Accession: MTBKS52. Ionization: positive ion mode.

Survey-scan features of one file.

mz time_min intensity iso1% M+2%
524.511 17.20 2.9e1 - -
718.719 17.20 2.3e1 - -
525.514 17.20 2.0e1 - -
503.454 17.20 9.1e0 - -
660.626 17.21 3.8e1 - -
441.313 17.21 3.1e1 - -
226.961 17.21 2.7e1 - -
586.534 17.21 2.6e1 - -
698.669 17.21 2.1e1 - -
557.487 17.21 2.0e1 - -
112.089 17.21 1.8e1 - -
438.396 17.21 1.8e1 - -
630.590 17.22 3.7e1 - -
510.493 17.22 2.8e1 - -
659.627 17.22 2.5e1 - -
512.531 17.22 2.0e1 - -
526.435 17.22 2.0e1 - -
158.967 17.22 1.8e1 - -
705.717 17.22 1.5e1 - -
750.738 17.22 1.5e1 - -
759.655 17.22 8.1e0 - -
655.585 17.22 1.8e1 - -
105.956 17.22 1.3e1 - -
394.317 17.22 9.1e0 - -
628.578 17.23 3.0e1 - -
265.966 17.23 2.8e1 - -
419.322 17.23 2.2e1 - -
707.706 17.23 1.4e1 - -
182.194 17.24 3.5e1 - -
649.650 17.24 2.8e1 - -
551.537 17.24 2.5e1 - -
770.722 17.24 1.5e1 - -
527.548 17.24 1.4e1 - -
555.579 17.25 1.6e1 - -
378.337 17.25 9.7e0 - -
273.171 17.26 3.7e1 - -
487.371 17.26 3.0e1 - -
399.315 17.26 3.0e1 - -
574.544 17.27 3.1e1 - -
561.512 17.27 2.3e1 - -
518.468 17.27 1.7e1 - -
735.707 17.27 1.2e1 - -
668.626 17.28 3.0e1 - -
675.648 17.28 3.0e1 - -
713.674 17.28 1.7e1 - -
443.348 17.28 3.8e1 - -
413.267 17.28 2.8e1 - -
601.551 17.28 2.5e1 - -
643.600 17.28 2.3e1 - -
689.674 17.28 2.3e1 - -
535.503 17.28 2.2e1 - -
685.611 17.29 2.4e1 - -
722.689 17.29 2.4e1 - -
572.498 17.29 1.9e1 - -
682.696 17.29 1.7e1 - -
683.636 17.29 1.6e1 - -
407.340 17.29 1.1e1 - -
554.568 17.30 3.7e1 - -
609.614 17.30 3.5e1 - -
548.516 17.30 2.7e1 - -
702.653 17.30 2.3e1 - -
528.565 17.30 1.5e1 - -
825.695 17.30 7.1e0 - -
688.661 17.31 3.2e1 - -
215.129 17.31 2.0e1 - -
517.454 17.31 1.7e1 - -
703.684 17.31 1.6e1 - -
751.519 17.31 1.2e1 - -
170.098 17.31 1.0e1 - -
630.592 17.32 2.8e1 - -
129.989 17.32 2.2e1 - -
654.598 17.32 1.9e1 - -
479.458 17.32 7.1e0 - -
619.592 17.33 3.5e1 - -
554.575 17.33 3.2e1 - -
522.504 17.33 2.7e1 - -
521.471 17.33 1.6e1 - -
753.735 17.33 1.4e1 - -
197.983 17.33 8.9e0 - -
644.587 17.33 3.4e1 - -
487.371 17.33 3.3e1 - -
595.613 17.33 2.5e1 - -
339.353 17.33 2.3e1 - -
489.409 17.33 7.1e0 - -
591.561 17.34 3.6e1 - -
642.601 17.34 2.8e1 - -
673.645 17.34 2.8e1 - -
586.545 17.34 2.6e1 - -
422.385 17.34 1.5e1 - -
570.601 17.34 1.5e1 - -
359.231 17.34 1.4e1 - -
529.430 17.34 1.1e1 - -
603.567 17.35 3.1e1 - -
585.526 17.35 2.3e1 - -
355.295 17.35 2.1e1 - -
653.672 17.35 1.9e1 - -
759.683 17.35 1.1e1 - -
146.984 17.36 3.4e1 - -
589.545 17.36 3.3e1 - -
654.626 17.36 2.9e1 - -
